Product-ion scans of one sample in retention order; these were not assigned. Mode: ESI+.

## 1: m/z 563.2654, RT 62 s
59.0635(100); 503.2978(76); 503.3220(71); 437.1041(28); 423.1594(28); 399.0287(27); 521.3117(21); 441.2848(19); 195.0349(13); 476.9357(10); 118.0919(10); 448.1703(10); 118.0842(5)

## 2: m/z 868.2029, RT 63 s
614.1653(100); 808.1867(70); 674.2123(10); 559.1450(10); 614.2067(6); 632.1601(5); 560.1558(5); 616.1500(5); 674.1844(4); 674.1605(4); 615.1652(3); 808.1228(3); 612.1970(3); 558.1568(3); 693.5605(2); 616.1773(2); 570.1600(2)

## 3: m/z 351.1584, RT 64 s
277.0850(100); 193.0634(51); 259.0752(36); 233.0593(24); 231.0819(19); 203.0935(19); 133.0314(8); 295.0849(7); 149.0228(5); 333.2636(3); 218.0708(2)

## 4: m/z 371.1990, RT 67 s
268.2671(100); 195.0323(90); 371.1962(73); 59.0629(66); 116.9684(60); 315.1353(43); 311.0093(26); 329.0236(22); 195.0525(19); 250.9887(17); 280.0934(9); 232.9806(8); 100.1081(5); 353.2228(5); 329.0106(5); 315.1585(5); 268.9573(4); 237.0774(4)

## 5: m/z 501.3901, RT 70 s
501.3846(100); 360.2508(16); 465.3698(10); 381.1248(9); 307.2212(8); 483.2749(8); 107.0815(4); 59.0630(2); 160.1214(2)

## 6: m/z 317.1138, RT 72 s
317.1153(100); 282.2490(25); 256.9744(22); 300.2639(14); 256.9600(8); 264.2480(7); 98.9778(6); 196.9578(5); 196.9115(5); 109.1038(4); 155.1494(3); 264.2610(3); 236.2393(3); 117.0757(2); 114.0972(2); 135.1142(2); 67.0590(2); 84.0941(2); 96.9240(1); 257.9645(1); 196.9308(1)

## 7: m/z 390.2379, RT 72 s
390.2376(100); 306.1834(28); 196.0383(11); 195.0365(11); 116.9685(5); 222.1232(5); 57.0723(5); 372.0549(5); 117.9697(2); 355.2690(2); 291.1865(2); 291.1719(2); 134.9794(1); 362.2417(1); 349.0695(1); 223.1121(1); 139.0485(1)

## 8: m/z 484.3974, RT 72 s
431.3492(100); 467.3692(83); 449.3651(74); 467.3908(49); 413.3420(47); 403.3543(36); 421.3640(32); 389.3458(32); 413.3604(12); 185.0725(11); 184.0687(11); 173.1304(11); 385.3429(10); 263.2366(10); 466.3179(9); 283.2460(9); 141.1324(9); 337.2390(9); 171.1120(8); 333.2990(8); 319.2651(8); 203.1716(7); 317.2390(7); 279.2343(7); 273.2278(7); 355.2453(7); 431.3758(7); 149.1363(6); 413.3157(6); 315.3077(6); 403.3301(5); 255.2380(5); 231.1756(5); 203.1465(4); 405.3735(4); 291.2258(4)

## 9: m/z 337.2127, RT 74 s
59.0627(100); 337.2130(25); 216.9492(13); 201.0437(11); 279.0911(9); 174.9237(6); 279.1042(6); 277.0210(6); 277.0428(5); 196.0400(3)

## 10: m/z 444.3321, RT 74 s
444.3266(100); 427.3039(96); 315.1795(49); 233.1843(10); 165.0900(10); 133.0836(9); 277.2111(8); 121.0665(8); 399.2552(8); 409.3253(7); 227.1190(6); 177.1051(5); 209.1102(4); 57.0736(4); 427.2230(4); 151.1072(3); 427.3838(3); 425.9262(3); 409.2630(3); 391.3170(3)

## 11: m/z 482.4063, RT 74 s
184.0718(100); 283.1701(18); 464.3060(16); 465.3565(14); 390.2349(13); 447.3413(11); 449.3073(8); 124.9989(7); 448.2819(7); 465.3870(6); 288.2532(6); 411.3103(6); 104.1081(5); 279.2281(5); 464.3315(4); 429.3257(4); 429.3486(4); 89.0579(4); 133.0927(3); 299.2544(3); 195.0373(3); 429.0865(2); 401.3501(2); 133.0835(2)

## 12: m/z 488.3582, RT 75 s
488.3590(100); 471.3282(49); 359.2079(21); 277.2122(11); 233.1840(9); 165.0892(5); 177.1144(4); 133.0874(4); 89.0612(4); 209.1199(3); 147.0792(2); 321.2433(2); 57.0728(2); 121.0724(2); 417.3613(1); 315.1739(1); 165.1068(1); 279.1827(1); 121.0601(1); 471.3770(1); 453.3847(1)

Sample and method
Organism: Homo sapiens
Time: baseline before first ECT
Material: blood plasma
Clinical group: treatment-resistant depression
Method: QTOF positive mode
Treatment: electroconvulsive therapy
Project: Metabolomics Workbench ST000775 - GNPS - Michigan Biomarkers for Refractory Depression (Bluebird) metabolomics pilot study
